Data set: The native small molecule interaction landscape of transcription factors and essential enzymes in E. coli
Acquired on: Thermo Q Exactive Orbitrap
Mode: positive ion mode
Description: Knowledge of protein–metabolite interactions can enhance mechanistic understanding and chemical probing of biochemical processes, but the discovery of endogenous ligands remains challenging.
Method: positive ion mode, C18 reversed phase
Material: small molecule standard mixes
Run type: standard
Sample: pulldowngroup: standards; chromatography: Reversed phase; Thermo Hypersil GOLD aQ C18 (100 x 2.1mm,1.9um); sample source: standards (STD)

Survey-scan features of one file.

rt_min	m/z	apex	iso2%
6.24	330.337	2.5e5	-
6.24	159.065	9.8e4	-
6.24	546.401	8.3e4	-
6.24	507.403	7.7e4	-
6.24	449.398	5.1e4	-
6.24	361.310	3.6e4	-
6.24	183.138	3.0e4	-
6.26	391.356	5.6e4	-
6.26	281.295	5.4e4	-
6.26	397.222	4.9e4	-
6.28	292.169	1.5e5	-
6.28	449.360	1.3e5	-
6.28	604.406	9.2e4	-
6.28	417.336	4.5e4	-
6.28	221.118	3.6e4	-
6.28	285.298	3.3e4	-
6.29	609.362	7.7e4	-
6.29	337.272	5.8e4	-
6.29	405.373	4.9e4	-
6.29	339.288	4.1e4	-
6.29	372.301	3.6e4	-
6.31	393.298	1.5e5	-
6.31	493.952	5.3e4	-
6.33	286.310	7.8e4	-
6.33	407.276	4.3e4	-
6.33	455.410	4.1e4	-
6.33	335.183	3.3e4	-
6.34	339.326	4.2e4	-
6.34	223.133	3.4e4	-
6.36	445.243	7.4e4	-
6.36	311.147	3.3e4	-
6.38	516.290	7.0e4	-
6.38	481.425	5.8e4	-
6.38	481.277	4.7e4	-
6.38	395.314	3.3e4	-
6.38	325.163	3.1e4	-
6.40	367.282	1.0e5	-
6.40	383.296	7.8e4	-
6.40	568.192	7.7e4	-
6.40	476.322	6.3e4	-
6.40	469.352	5.3e4	-
6.40	623.377	5.1e4	-
6.40	618.421	5.1e4	-
6.40	437.362	3.7e4	-
6.40	225.221	3.4e4	-
6.41	406.329	2.9e5	-
6.41	483.133	1.7e5	-
6.41	356.306	1.5e5	-
6.41	384.347	1.4e5	-
6.41	321.316	6.0e4	-
6.41	298.081	5.6e4	-
6.41	301.058	5.0e4	-
6.41	297.046	5.0e4	-
6.41	170.096	3.7e4	-
6.41	435.329	3.4e4	-
6.41	177.091	3.2e4	-
6.43	315.232	3.1e5	-
6.43	443.227	7.6e4	-
6.43	309.278	4.6e4	-
6.43	465.393	3.9e4	-
6.43	313.957	3.8e4	-
6.43	269.138	3.5e4	-
6.45	478.270	2.3e5	-
6.45	368.334	1.9e5	-
6.45	479.279	1.5e5	-
6.45	329.343	4.8e4	-
6.46	382.321	1.1e5	-
6.46	403.305	9.1e4	-
6.46	387.328	7.7e4	-
6.46	632.437	7.2e4	-
6.46	637.392	7.1e4	-
6.46	328.321	6.1e4	-
6.46	493.425	4.5e4	-
6.48	363.308	2.2e5	-
6.48	309.172	1.8e5	-
6.48	389.181	1.7e5	-
6.48	327.182	1.6e5	-
6.48	315.163	1.4e5	-
6.48	313.205	1.4e5	-
6.48	341.198	1.3e5	-
6.48	439.321	7.5e4	-
6.48	295.194	7.3e4	-
6.48	463.376	7.2e4	-
6.48	338.190	7.0e4	-
6.48	310.169	6.7e4	-
6.48	347.143	6.4e4	-
6.48	457.097	6.3e4	-
6.48	389.325	4.7e4	-
6.48	328.180	4.2e4	-
6.48	221.190	3.7e4	-
6.50	309.151	2.1e5	-
6.50	380.303	1.7e5	-
6.50	301.211	1.3e5	-
6.50	567.554	1.3e5	-
6.50	347.189	1.2e5	-
6.50	379.154	1.1e5	-
6.50	374.211	1.1e5	-
6.50	416.223	8.8e4	-
6.50	293.245	7.7e4	-
6.50	641.442	6.6e4	-
